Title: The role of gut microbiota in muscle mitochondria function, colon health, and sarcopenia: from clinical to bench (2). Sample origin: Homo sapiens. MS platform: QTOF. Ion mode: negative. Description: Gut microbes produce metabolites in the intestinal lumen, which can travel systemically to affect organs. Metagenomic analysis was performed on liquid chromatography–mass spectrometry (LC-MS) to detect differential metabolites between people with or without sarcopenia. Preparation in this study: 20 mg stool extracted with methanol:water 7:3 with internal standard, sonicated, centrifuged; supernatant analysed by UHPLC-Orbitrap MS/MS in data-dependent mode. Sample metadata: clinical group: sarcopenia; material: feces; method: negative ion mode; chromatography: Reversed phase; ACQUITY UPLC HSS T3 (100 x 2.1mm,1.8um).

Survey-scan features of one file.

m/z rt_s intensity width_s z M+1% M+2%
131.973 731 6.6e2 7 - - -
415.908 731 4.3e2 6 - - -
240.968 731 3.5e2 3 - - -
151.918 731 3.3e2 5 - - -
413.912 732 4.8e2 6 - - -
493.291 732 3.4e2 4 - - -
344.882 732 2.8e2 3 - - -
377.966 732 8.2e2 8 - - -
316.977 732 3.6e2 8 - - -
270.974 733 9.2e2 13 - - -
176.986 733 6.7e2 13 - - -
352.941 733 4.8e2 9 - - -
221.024 733 3.5e2 5 - - -
239.945 733 4.6e2 6 - - -
381.958 733 4.5e2 8 - - -
263.035 733 3.4e2 4 - - -
143.991 734 3.5e2 3 - - -
204.000 734 9.9e2 7 - - -
212.927 734 9.3e2 8 - - -
379.961 734 7.1e2 10 - - -
237.950 735 1.1e3 8 - - -
274.917 735 6.4e2 9 - - -
212.902 735 5.5e2 8 - - -
372.885 735 4.2e2 9 - - -
254.948 736 8.8e2 9 - - -
188.883 736 4.9e2 8 - - -
395.274 736 3.6e2 5 - - -
197.962 736 3.3e2 3 - - -
434.919 736 3.0e2 3 - - -
194.880 736 2.8e2 5 - - -
61.989 736 1.0e3 8 - - -
352.916 736 9.3e2 10 - - -
103.977 736 5.4e2 5 - - -
370.889 736 4.3e2 8 - - -
981.015 736 3.8e2 17 - - -
279.233 736 2.9e2 7 - - -
276.931 737 6.0e2 8 - - -
214.896 737 5.2e2 9 - - -
101.002 737 3.4e2 6 - - -
194.956 737 1.1e3 7 - - -
213.905 737 5.4e2 6 - - -
129.870 737 5.2e2 8 - - -
186.886 737 4.9e2 9 - - -
190.979 737 4.0e2 9 - - -
206.974 738 4.3e2 3 - - -
215.901 738 4.0e2 5 - - -
232.873 738 3.4e2 12 - - -
240.924 738 9.9e2 5 - - -
150.938 738 5.6e2 6 - - -
146.966 739 1.3e3 6 - - -
178.951 739 4.6e2 7 - - -
172.831 739 4.0e2 3 - - -
170.833 739 5.9e2 3 - - -
148.968 739 5.0e2 10 - - -
114.949 739 3.1e2 4 - - -
193.855 739 3.1e2 3 - - -
189.861 740 9.3e2 4 - - -
216.880 740 9.0e2 4 - - -
141.937 740 5.0e2 5 - - -
168.834 740 4.9e2 3 - - -
147.861 740 4.4e2 2 - - -
143.868 740 1.4e3 4 - - -
191.858 740 1.2e3 3 - - -
145.865 740 1.1e3 4 - - -
177.913 740 8.2e2 3 - - -
254.855 740 4.0e2 16 - - -
218.876 741 5.2e2 3 - - -
170.885 742 1.4e3 9 - - -
168.913 742 9.7e2 6 - - -
172.882 742 6.9e2 9 - - -
188.857 742 6.2e2 11 - - -
170.910 742 6.0e2 5 - - -
94.981 742 5.6e2 4 - - -
182.929 742 5.2e2 5 - - -
157.863 742 3.7e2 9 - - -
208.825 742 3.6e2 8 - - -
136.891 742 1.2e3 11 - - -
166.835 742 1.1e3 5 - - -
190.852 742 9.4e2 5 - - -
97.932 742 8.9e2 12 - - -
171.889 742 7.1e2 4 - - -
92.929 742 6.6e2 3 - - -
144.870 742 6.4e2 2 - - -
173.886 742 6.3e2 3 - - -
198.808 742 5.9e2 21 - - -
193.816 743 1.2e3 19 - - -
955.968 743 7.7e2 7 - - -
216.854 743 6.4e2 7 - - -
135.896 743 4.5e2 6 - - -
200.904 743 3.9e2 16 - - -
192.849 743 3.6e2 4 - - -
241.793 743 7.8e2 10 - - -
253.846 743 4.7e2 9 - - -
200.804 743 3.2e2 3 - - -
243.791 744 5.0e2 12 - - -
196.811 744 4.3e2 20 - - -
202.941 744 3.7e2 5 - - -
217.869 745 6.0e2 6 - - -
280.867 745 3.9e2 3 - - -
161.915 745 3.7e2 8 - - -
218.873 745 3.6e2 3 - - -
257.924 745 3.1e2 2 - - -
277.770 745 2.9e2 5 - - -
222.952 745 1.3e3 14 - - -
198.907 745 1.0e3 16 - - -
201.905 745 3.7e2 10 - - -
245.895 746 8.4e2 6 - - -
277.893 746 3.6e2 4 - - -
115.921 747 4.7e2 10 - - -
983.990 747 3.7e2 37 - - -
178.952 747 4.0e2 7 - - -
217.853 747 3.5e2 7 - - -
141.937 748 3.1e2 4 - - -
141.017 748 6.8e2 10 - - -
201.834 748 4.6e2 7 - - -
179.910 748 3.4e2 4 - - -
259.816 749 8.9e2 10 - - -
94.981 749 2.9e2 4 - - -
113.989 749 4.0e2 3 - - -
217.865 750 3.8e2 2 - - -
173.886 750 3.2e2 4 - - -
148.968 751 3.6e2 13 - - -
280.866 752 3.2e2 4 - - -
201.889 752 3.5e2 9 - - -
59.015 752 2.8e2 4 - - -
179.841 754 8.1e2 14 - - -
186.884 754 3.6e2 6 - - -
119.947 754 4.4e2 22 - - -
177.845 755 8.6e2 12 - - -
189.957 755 2.9e2 4 - - -
125.874 755 8.0e2 11 - - -
181.839 755 4.0e2 9 - - -
92.929 755 3.4e2 10 - - -
185.875 755 3.1e2 4 - - -
117.020 755 2.8e2 4 - - -
223.848 756 8.6e2 13 - - -
127.871 756 5.1e2 13 - - -
249.978 756 3.3e2 8 - - -
217.862 756 2.9e2 3 - - -
268.953 756 2.8e2 6 - - -
122.894 757 5.3e2 17 - - -
255.860 757 3.1e2 8 - - -
101.925 757 3.1e2 4 - - -
197.903 759 1.4e3 31 - - -
181.937 759 4.8e2 10 - - -
183.877 759 4.5e2 32 - - -
226.824 759 3.9e2 4 - - -
374.805 760 6.2e2 24 - - -
143.915 760 2.9e2 5 - - -
257.924 761 4.4e2 26 - - -
167.905 761 4.1e2 20 - - -
243.845 762 6.5e2 18 - - -
254.949 762 1.9e3 23 - - -
115.922 762 4.4e2 9 - - -
272.829 762 3.1e2 4 - - -
151.887 763 1.6e3 23 - - -
352.823 763 9.6e2 20 - - -
488.738 763 4.0e2 12 - - -
472.771 763 3.9e2 8 - - -
81.954 764 1.7e3 16 - - -
179.882 764 1.1e3 17 - - -
150.938 764 7.8e2 24 - - -
336.857 764 6.5e2 15 - - -
196.885 764 5.2e2 13 - - -
87.926 764 4.1e2 75 - - -
250.846 764 3.5e2 12 - - -
101.925 764 3.3e2 6 - - -
389.769 764 6.8e2 28 - - -
152.918 765 5.2e2 24 - - -
287.831 765 4.8e2 22 - - -
259.838 765 3.9e2 6 - - -
218.886 765 4.3e2 15 - - -
249.841 765 3.7e2 3 - - -
238.888 766 7.2e2 14 - - -
368.790 766 5.7e2 18 - - -
346.814 766 4.9e2 22 - - -
450.789 766 3.6e2 13 - - -
199.764 766 3.5e2 6 - - -
271.836 766 3.0e2 10 - - -
210.900 766 1.8e3 42 - - -
314.875 766 5.9e2 17 - - -
212.899 766 3.1e2 4 - - -
367.788 767 6.3e2 18 - - -
384.760 767 4.1e2 16 - - -
503.701 767 4.5e2 19 - - -
218.905 768 3.9e2 13 - - -
294.892 768 3.1e2 7 - - -
113.989 768 3.1e2 5 - - -
178.951 769 1.1e3 25 - - -
198.808 769 3.8e2 9 - - -
196.924 769 3.6e2 17 - - -
405.828 769 3.4e2 14 - - -
332.837 769 3.1e2 5 - - -
249.837 769 4.0e2 9 - - -
226.824 770 3.8e2 12 - - -
168.910 770 3.2e2 11 - - -
167.882 770 1.7e3 32 - - -
209.902 770 2.7e2 9 - - -
270.829 772 9.7e2 28 - - -
172.881 772 2.8e2 5 - - -
248.845 772 6.0e2 21 - - -
393.893 772 3.7e2 8 - - -
245.843 773 4.1e2 22 - - -
180.831 774 4.0e2 48 - - -
188.854 774 5.5e2 63 - - -
157.863 775 3.9e2 14 - - -
329.841 775 6.5e2 32 - - -
118.942 776 3.5e2 18 - - -
178.963 777 4.0e2 2 - - -
281.248 778 3.8e2 16 - - -
61.989 778 3.5e2 4 - - -
195.768 780 4.4e2 3 - - -
178.962 782 4.0e2 3 - - -
113.989 782 3.1e2 8 - - -
200.945 783 4.1e2 23 - - -
238.887 784 4.4e2 6 - - -
223.822 785 3.6e2 14 - - -
203.858 786 4.3e2 47 - - -
405.828 786 3.0e2 5 - - -
336.856 786 2.9e2 2 - - -
305.797 787 4.9e2 33 - - -
172.880 787 3.5e2 6 - - -
181.938 787 3.1e2 13 - - -
281.248 788 4.1e2 19 - - -
221.825 789 5.7e2 19 - - -
168.912 789 3.2e2 4 - - -
245.866 790 6.9e2 62 - - -
232.975 790 3.3e2 6 - - -
981.017 793 3.0e2 7 - - -
393.893 793 2.9e2 5 - - -
183.877 796 3.7e2 40 - - -
204.863 797 2.9e2 5 - - -
119.947 798 3.3e2 4 - - -
257.819 799 3.6e2 22 - - -
200.945 799 3.5e2 15 - - -
157.863 799 3.4e2 9 - - -
393.892 804 3.5e2 8 - - -
208.931 804 3.0e2 4 - - -
255.821 805 3.5e2 34 - - -
149.917 806 2.8e2 11 - - -
209.948 807 3.7e2 26 - - -
281.247 809 3.8e2 12 - - -
150.938 809 3.2e2 16 - - -
168.913 811 2.9e2 8 - - -
146.938 812 3.5e2 16 - - -
514.892 813 2.8e2 6 - - -
203.858 813 2.7e2 6 - - -
257.819 814 3.0e2 14 - - -
139.872 815 2.8e2 6 - - -
59.015 817 2.9e2 4 - - -
223.822 818 3.0e2 2 - - -
217.860 818 3.3e2 9 - - -
195.906 820 4.5e2 20 - - -
194.956 820 3.3e2 3 - - -
257.819 821 3.5e2 2 - - -
149.917 821 3.5e2 18 - - -
981.015 822 3.6e2 39 - - -
143.991 823 3.2e2 10 - - -
181.937 823 2.8e2 3 - - -
203.858 826 3.4e2 8 - - -
1036.992 826 2.7e2 4 - - -
192.932 827 3.2e2 4 - - -
115.041 830 3.4e2 8 - - -
195.906 831 3.0e2 5 - - -
59.015 834 3.1e2 6 - - -
143.991 837 3.3e2 3 - - -
139.873 837 3.3e2 3 - - -
